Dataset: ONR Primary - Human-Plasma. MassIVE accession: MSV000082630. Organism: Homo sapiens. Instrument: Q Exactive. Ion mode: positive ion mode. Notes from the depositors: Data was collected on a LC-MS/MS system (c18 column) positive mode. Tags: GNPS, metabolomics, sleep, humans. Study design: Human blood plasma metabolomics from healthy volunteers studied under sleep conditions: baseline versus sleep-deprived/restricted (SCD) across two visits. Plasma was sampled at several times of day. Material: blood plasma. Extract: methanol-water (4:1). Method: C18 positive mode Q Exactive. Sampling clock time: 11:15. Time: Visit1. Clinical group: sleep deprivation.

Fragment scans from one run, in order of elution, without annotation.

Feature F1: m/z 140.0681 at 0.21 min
140.0681:999 100.0243:768 74.0966:729 116.9660:302 118.0348:295 56.9652:266 82.0138:95 116.9722:60 114.0889:57 80.9452:48 67.9351:43 84.9598:31 116.0018:23 72.9374:22 117.9904:22 117.9660:20 98.9554:19 75.1001:18

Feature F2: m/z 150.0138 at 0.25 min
120.0032:999 62.9821:736 82.9449:677 150.0140:450 128.0192:219 100.0242:136 80.9479:133 105.0031:35

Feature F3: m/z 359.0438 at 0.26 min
359.0436:999 269.0481:581 199.9904:201 287.0586:175 301.0378:141 204.0243:140 62.9821:109 132.0031:101 255.0327:91 257.0482:82 315.0537:51 138.0524:48 146.0187:47 134.0186:45 160.0344:37 226.0061:37 270.0514:26 189.0610:26

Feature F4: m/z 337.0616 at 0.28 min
337.0614:999 204.0243:296 132.0032:191 279.0559:165 203.0765:152 175.0453:104 138.0525:74 217.0562:68 146.0187:68 247.0665:66 221.0872:60 80.9480:59 233.0510:54 178.0086:52 160.0345:45 261.0460:41 164.0295:41 62.9821:40

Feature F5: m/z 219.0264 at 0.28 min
82.9450:999 90.9766:264 159.0505:225 177.0610:164 62.9822:53 80.9479:48 116.9858:44 98.9753:41 162.0502:34 86.9929:22

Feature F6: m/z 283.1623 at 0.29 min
166.0838:999 140.0681:519 283.1624:101 167.0872:37 74.0967:23

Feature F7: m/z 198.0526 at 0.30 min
198.0526:999 80.9480:650 82.9450:306 153.0633:113 138.0524:109 181.0585:57 155.0788:23 84.9597:23 137.0688:19 179.0900:17

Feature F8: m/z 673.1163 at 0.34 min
337.0616:999 315.0794:698 381.0253:354 204.0244:110 199.9911:79 338.0641:27 279.0561:26 316.0825:23 247.0649:21

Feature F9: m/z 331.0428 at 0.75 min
287.0546:999 225.0547:615 243.0652:608 331.0467:558 56.9652:353 305.0655:341 269.0446:327 199.0755:216 261.0751:156 125.1072:120 164.0231:103 201.0547:98 172.0280:93 217.0855:90 200.0223:85 72.9599:83 144.0332:48 231.0647:46

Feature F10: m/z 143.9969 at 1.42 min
84.9598:999 122.0192:439 120.0236:393 102.9703:234 97.0078:170 120.9810:103

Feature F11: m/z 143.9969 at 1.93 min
84.9598:999 122.0192:508 120.0236:437 102.9703:249 97.0077:204 120.9808:90 78.9972:41 102.0133:35 98.0964:33

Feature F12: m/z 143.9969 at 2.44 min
84.9598:999 122.0192:683 120.0236:613 97.0076:246 102.9703:234 120.9805:99 78.9972:41 98.0965:26

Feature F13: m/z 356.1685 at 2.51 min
356.1700:999 179.5822:31 95.1673:28 87.0922:27 87.3815:26 57.2642:23 63.7629:22

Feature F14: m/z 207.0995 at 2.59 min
84.9598:999 207.0992:884 143.9968:425 102.9702:234 120.9806:85 125.9860:79 193.8650:48 149.0596:44 140.9554:37 65.9418:32

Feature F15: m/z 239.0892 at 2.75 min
239.0893:999 221.1659:90 120.0811:42 158.0839:29 218.9398:22 129.8275:18 67.0817:17

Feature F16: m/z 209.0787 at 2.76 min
84.9598:999 209.0787:538 102.9699:276 149.0591:128 143.9968:113 63.9201:68

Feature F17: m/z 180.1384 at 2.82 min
180.1381:999 56.9653:598 116.0019:306 97.9913:253 134.0126:222 116.9721:200 166.0777:120 165.0701:57 123.0678:39 139.9885:37 161.0956:20 163.1107:20 135.0081:18 156.9704:18

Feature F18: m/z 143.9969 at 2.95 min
84.9598:999 122.0192:773 120.0236:603 102.9701:256 97.0076:215 120.9808:121 79.0180:70 88.0233:63 121.9659:54 60.9581:28 78.9971:25 102.0127:25

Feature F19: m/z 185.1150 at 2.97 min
185.1149:999 84.9598:747 102.9703:250 162.0075:186 143.9972:158 120.9811:56 125.9863:38 180.0178:36 94.9152:29 104.0094:28 132.1496:26

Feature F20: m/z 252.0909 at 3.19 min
229.0751:999 247.0850:318 197.7688:69 249.0868:68

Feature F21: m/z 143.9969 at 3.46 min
84.9598:999 122.0192:983 120.0236:630 97.0076:273 102.9702:249 79.0180:182 120.9810:146 88.0232:76 60.9581:66 102.0129:30 78.9972:28 98.0966:22 56.9652:20

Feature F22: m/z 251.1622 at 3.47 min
251.1610:999 229.0740:97 89.0597:27 82.9106:21 72.0741:21 66.0789:20

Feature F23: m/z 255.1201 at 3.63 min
255.1197:999 232.9277:281 84.9596:117 204.9334:95 250.9397:72 136.9221:60 159.8920:59 66.0942:54 152.0006:54 67.0131:53

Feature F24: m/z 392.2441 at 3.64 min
392.2430:999 246.1847:336 218.7331:80 368.6310:72 296.7299:69 66.7452:59 56.6920:57 79.3509:53 59.8312:50 52.1722:45

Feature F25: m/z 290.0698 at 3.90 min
267.0538:999 285.0641:637 56.9652:139 201.0549:94 252.0303:80 268.0567:73 249.0430:54 286.0664:48 241.0743:47

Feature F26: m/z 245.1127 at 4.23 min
245.1134:999 240.9105:118 88.0758:93 179.9971:66 171.1217:65 93.9767:58

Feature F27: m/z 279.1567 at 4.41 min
279.1563:999 80.9481:213 253.0744:64 199.0640:48 221.2405:42 56.9652:37 52.8984:32

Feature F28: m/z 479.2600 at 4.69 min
479.2617:999 465.5459:94 224.1993:80 70.8896:79 109.1304:79 197.8406:72 211.0291:71

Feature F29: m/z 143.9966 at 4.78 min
84.9598:999 121.9662:970 122.0191:861 120.0237:332 102.9701:191 62.9295:183 97.0076:172 103.9557:131 79.0181:116 60.9580:114 103.0543:50 120.9654:48 134.0125:45 98.0969:41 98.0600:34 70.0127:33 56.9652:30 73.0284:29

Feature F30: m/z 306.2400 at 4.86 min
306.2419:999 274.2165:287 95.0858:54 263.7848:49 116.9190:40 72.9443:36

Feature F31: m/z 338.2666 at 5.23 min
338.2681:999 333.1594:246 315.1485:133 297.1353:89 318.2632:70 291.2967:59 112.0825:57

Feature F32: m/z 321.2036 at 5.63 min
321.2036:999 159.1158:82 279.2090:76 211.1489:71 299.1541:71 139.8938:68 58.9576:50

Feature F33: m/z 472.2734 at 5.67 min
449.2560:999 80.9480:961 431.2479:292 374.0848:85 250.9744:79 450.2589:79 92.0669:75 317.3130:75 242.2903:74 56.0106:61

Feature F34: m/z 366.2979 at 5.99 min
366.2977:999 138.0547:177 223.8463:50 65.9610:47

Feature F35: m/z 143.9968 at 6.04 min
121.9661:999 84.9597:534 79.0180:489 88.0232:272 122.0191:260 62.9293:208 102.9701:108 120.9648:105 60.9580:92 103.9556:88 56.9652:85 120.0238:84 70.0127:84 97.0077:71 109.8746:20

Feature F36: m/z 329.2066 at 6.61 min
329.2068:999 264.8750:119 282.8799:103 322.1103:80 94.0450:69 60.0063:57 60.9854:52

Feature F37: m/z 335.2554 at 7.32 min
335.2554:999 109.1009:107 95.0857:100 81.0700:100 97.0643:72 274.9646:67 83.0856:61 319.2953:60 314.7971:58 67.0545:48 66.9893:47

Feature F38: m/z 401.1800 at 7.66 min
343.2220:999 311.2935:508 312.2966:233 80.9479:83 106.9854:60 63.0693:53

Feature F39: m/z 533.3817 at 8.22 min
253.1407:999 255.1564:780 533.3823:263 469.0759:96 447.3471:76 432.1131:73 346.2944:69 135.1046:61 156.1284:61 234.8948:58

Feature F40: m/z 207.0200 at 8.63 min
115.9640:999 133.9745:385 184.0012:107 165.1131:82 116.9721:68 165.9907:68 148.0866:48 124.0866:45 113.9635:34

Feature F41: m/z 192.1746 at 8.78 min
192.1744:999 150.1023:52 146.9735:48 133.0645:40 169.9905:39 175.0858:31 140.1771:31

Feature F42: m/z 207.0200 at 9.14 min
115.9640:999 133.9744:376 184.0014:134 165.1132:87 165.9910:76 116.9724:64 156.9906:46 113.9634:36 190.0974:33

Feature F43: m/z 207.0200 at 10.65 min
115.9641:999 133.9746:328 184.0014:105 165.9909:52 116.9720:25 156.9907:21

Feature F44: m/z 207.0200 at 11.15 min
115.9640:999 133.9745:353 184.0014:112 156.9903:65 165.9906:35 116.9715:34

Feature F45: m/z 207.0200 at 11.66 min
115.9640:999 133.9745:370 184.0017:113 116.9719:85 165.9906:43 156.9914:33

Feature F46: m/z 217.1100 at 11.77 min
80.9480:999 90.9766:274 175.0977:114 135.0656:79 157.0263:66 134.0701:50 176.1168:49 148.0858:39 174.1008:37 176.0800:37 149.0814:34 176.0928:33

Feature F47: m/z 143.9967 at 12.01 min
84.9597:999 121.9661:825 79.0180:798 88.0231:572 122.0191:443 120.9649:216 102.9702:203 62.9294:147 56.9652:139 60.9580:113 120.0236:110 120.9806:108 70.0128:104 103.9554:84 97.0077:69 116.9718:47 61.9283:42 98.0966:38

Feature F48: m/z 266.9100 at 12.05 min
220.9059:999 192.9111:302 238.9167:228 210.9216:226 202.8957:215 84.9597:103 220.8845:77 221.9077:72 139.9598:51 85.9670:42 56.0857:37

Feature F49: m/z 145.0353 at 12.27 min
122.0192:999 121.9662:481 84.9598:178 62.9295:100 97.0077:84 103.9554:48 102.9703:46 78.9973:31 126.9558:23 104.0084:22
